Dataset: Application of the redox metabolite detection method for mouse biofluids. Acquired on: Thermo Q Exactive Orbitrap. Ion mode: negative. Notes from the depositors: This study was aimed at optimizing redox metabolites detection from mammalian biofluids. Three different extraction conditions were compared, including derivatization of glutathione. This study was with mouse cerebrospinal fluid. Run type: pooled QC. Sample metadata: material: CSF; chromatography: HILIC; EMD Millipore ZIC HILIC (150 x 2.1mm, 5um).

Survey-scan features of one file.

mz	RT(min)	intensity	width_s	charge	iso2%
130.095	7.66	2.0e4	18	-	-
309.280	7.66	1.7e4	9	-	-
238.128	7.66	1.7e4	8	-	-
121.066	7.66	1.5e4	12	-	-
96.977	7.68	1.1e5	6	-	-
134.047	7.68	3.6e4	12	-	-
144.976	7.68	2.5e4	23	-	-
94.984	7.68	2.2e4	8	-	-
280.207	7.68	2.1e4	12	-	-
286.891	7.68	1.9e4	12	-	-
164.981	7.68	1.8e4	6	-	-
116.035	7.71	2.6e4	14	-	-
152.044	7.71	1.8e4	12	-	-
102.020	7.71	1.7e4	20	-	-
233.191	7.73	1.9e4	21	-	-
249.171	7.73	2.4e4	11	-	-
248.002	7.73	2.3e4	13	-	-
125.024	7.73	2.1e4	12	-	-
252.935	7.73	1.7e4	5	-	-
246.898	7.76	3.2e4	11	-	-
247.994	7.76	1.9e4	9	-	-
288.909	7.76	1.8e4	9	-	-
139.077	7.76	1.8e4	9	-	-
102.064	7.76	1.7e4	21	-	-
226.013	7.78	4.5e4	17	-	-
180.926	7.78	4.4e4	35	-	-
210.932	7.78	4.2e4	30	-	-
145.087	7.78	2.9e4	84	-	-
262.153	7.78	2.0e4	11	-	-
207.103	7.78	1.8e4	23	-	-
119.035	7.78	1.6e4	9	-	-
213.150	7.78	1.6e4	17	-	-
169.992	7.81	1.6e5	6	-	-
426.938	7.81	1.3e5	3	-	-
364.992	7.81	1.3e5	3	1	-
335.017	7.81	1.2e5	3	1	-
152.989	7.81	9.4e4	6	-	-
174.013	7.81	2.8e4	29	-	-
119.947	7.81	2.7e4	15	-	-
198.892	7.81	2.6e4	24	-	-
168.013	7.81	2.3e4	24	-	-
182.923	7.81	2.3e4	8	-	-
86.000	7.81	2.2e4	12	-	-
148.994	7.81	1.9e4	6	-	-
109.029	7.81	1.9e4	18	-	-
265.164	7.81	1.8e4	7	-	-
355.052	7.81	1.6e4	5	-	-
142.999	7.83	1.4e5	30	-	-
208.935	7.83	1.2e5	21	-	-
208.986	7.83	9.8e4	29	-	-
167.021	7.83	4.7e4	20	-	-
286.912	7.83	3.7e4	17	-	-
134.047	7.83	3.2e4	9	-	-
187.061	7.83	2.9e4	125	-	-
121.041	7.83	2.6e4	27	-	-
210.983	7.83	2.5e4	38	-	-
266.998	7.83	2.0e4	6	-	-
316.880	7.83	1.9e4	10	-	-
170.833	7.83	1.9e4	17	-	-
269.212	7.83	1.6e4	5	-	-
148.033	7.83	1.6e4	11	-	-
228.009	7.83	1.6e4	6	-	-
94.925	7.86	7.9e4	24	-	-
220.983	7.86	6.5e4	18	-	-
222.981	7.86	2.6e4	12	-	-
221.118	7.86	2.4e4	3	-	-
153.092	7.86	2.2e4	30	-	-
120.996	7.86	2.1e4	63	-	-
238.885	7.86	2.0e4	8	-	-
96.922	7.86	1.8e4	8	-	-
349.039	7.88	3.3e4	20	-	-
165.997	7.88	3.2e4	47	-	-
240.881	7.88	2.6e4	24	-	-
201.113	7.88	2.6e4	8	-	-
200.889	7.88	2.1e4	14	-	-
332.916	7.88	1.7e4	23	-	-
133.014	7.88	1.6e4	18	-	-
306.986	7.91	1.7e5	4	-	-
364.991	7.91	6.3e4	3	-	-
164.028	7.91	6.1e4	23	-	-
228.000	7.91	5.8e4	26	-	-
307.048	7.91	5.2e4	11	-	-
426.938	7.91	5.2e4	3	-	-
201.052	7.91	3.8e4	15	-	-
416.948	7.91	2.9e4	11	-	-
125.097	7.91	2.5e4	50	-	-
223.134	7.91	2.5e4	34	-	-
152.884	7.91	1.9e4	15	-	-
192.023	7.91	1.5e4	6	-	-
321.044	7.93	1.1e5	12	1	-
591.944	7.93	5.2e4	20	-	-
135.024	7.93	5.1e4	9	-	-
159.066	7.93	3.8e4	98	-	-
136.863	7.93	2.8e4	23	-	-
306.052	7.93	2.1e4	6	-	-
165.029	7.93	2.1e4	15	-	-
126.092	7.93	2.0e4	9	-	-
312.909	7.93	2.0e4	21	-	-
72.993	7.93	1.8e4	27	-	-
211.145	7.93	1.6e4	17	-	-
330.919	7.95	3.9e4	21	-	-
135.034	7.96	5.5e4	17	-	-
94.984	7.96	2.3e4	8	-	-
92.928	7.98	1.1e5	24	-	-
96.977	7.98	1.1e5	8	-	-
127.040	7.98	3.1e4	44	-	-
234.158	7.98	2.7e4	18	-	-
74.962	7.98	2.4e4	24	-	-
323.060	7.98	2.3e4	6	-	-
163.077	7.98	2.3e4	72	-	-
102.064	7.98	2.0e4	11	-	-
296.962	7.98	1.8e4	18	-	-
592.947	7.98	1.8e4	12	-	-
408.967	7.98	1.5e4	11	-	-
278.057	8.01	1.7e5	9	-	-
151.040	8.01	1.6e5	9	-	-
99.009	8.01	1.5e5	71	-	-
75.009	8.01	1.2e5	24	-	-
194.986	8.01	1.0e5	17	-	-
327.057	8.01	9.4e4	17	-	-
143.071	8.01	8.1e4	261	-	-
102.056	8.01	5.1e4	163	-	-
134.865	8.01	4.4e4	36	-	-
99.045	8.01	3.8e4	222	-	-
316.981	8.01	3.4e4	15	-	-
197.808	8.01	3.0e4	23	-	-
195.811	8.01	2.5e4	12	-	-
287.039	8.01	2.5e4	16	-	-
215.033	8.01	2.1e4	14	-	-
309.047	8.01	2.0e4	8	-	-
272.929	8.01	1.9e4	14	-	-
126.020	8.01	1.9e4	24	-	-
227.129	8.01	1.9e4	17	-	-
86.025	8.01	1.9e4	20	-	-
122.991	8.01	1.7e4	18	-	-
251.165	8.01	1.6e4	5	-	-
225.150	8.01	1.6e4	9	-	-
305.978	8.01	1.5e4	15	-	-
335.043	8.03	3.7e4	6	-	-
313.023	8.03	3.0e4	8	-	-
239.004	8.03	1.7e5	18	-	-
146.018	8.03	1.1e5	20	-	-
98.967	8.03	8.0e4	21	-	-
132.868	8.03	7.5e4	35	-	-
214.971	8.03	7.0e4	17	-	-
426.938	8.03	6.0e4	3	-	-
220.008	8.03	5.1e4	17	-	-
220.147	8.03	4.8e4	5	-	-
250.947	8.03	4.5e4	14	-	-
364.991	8.03	4.2e4	6	-	-
335.017	8.03	4.1e4	5	-	-
259.985	8.03	3.3e4	8	-	-
260.992	8.03	2.4e4	3	-	-
252.944	8.03	2.2e4	10	-	-
123.056	8.03	2.1e4	9	-	-
175.010	8.03	1.8e4	14	-	-
139.077	8.03	1.7e4	9	-	-
274.926	8.03	1.6e4	8	-	-
197.155	8.03	1.6e4	8	-	-
334.992	8.06	5.4e4	20	-	-
238.007	8.06	3.5e4	14	-	-
351.008	8.06	3.3e4	9	-	-
127.004	8.06	3.0e4	45	-	-
130.096	8.06	2.2e4	26	-	-
125.024	8.06	2.1e4	24	-	-
308.995	8.06	1.7e4	11	-	-
135.025	8.08	7.4e4	12	-	-
281.051	8.08	4.8e4	12	-	-
214.997	8.08	3.1e4	14	-	-
134.047	8.08	2.7e4	18	-	-
221.118	8.08	2.5e4	6	-	-
315.031	8.08	2.3e4	9	-	-
191.129	8.08	1.8e4	11	-	-
180.991	8.08	1.8e4	8	-	-
193.992	8.08	1.7e4	17	-	-
181.087	8.08	1.7e4	12	-	-
163.040	8.08	1.7e4	27	-	-
372.990	8.08	1.6e4	14	-	-
157.012	8.11	1.3e5	21	-	-
74.991	8.11	1.2e5	256	-	-
166.051	8.11	2.8e4	51	-	-
337.013	8.11	1.8e4	9	-	-
251.165	8.11	1.6e4	4	-	-
199.983	8.11	1.6e4	6	-	-
112.040	8.11	1.6e4	8	-	-
260.985	8.11	1.5e4	9	-	-
197.004	8.13	5.5e4	15	-	-
546.958	8.13	4.1e4	17	1	-
190.988	8.13	3.6e4	17	-	-
254.963	8.13	3.0e4	17	-	-
320.935	8.13	1.8e4	6	-	-
240.059	8.13	1.8e4	5	-	-
262.976	8.16	4.6e4	12	-	-
302.969	8.16	2.8e4	6	-	-
112.999	8.16	2.2e4	12	-	-
207.139	8.16	2.0e4	11	-	-
416.948	8.16	1.9e4	3	-	-
229.997	8.16	1.9e4	8	-	-
296.952	8.16	1.7e4	5	-	-
257.981	8.18	1.2e5	4	-	-
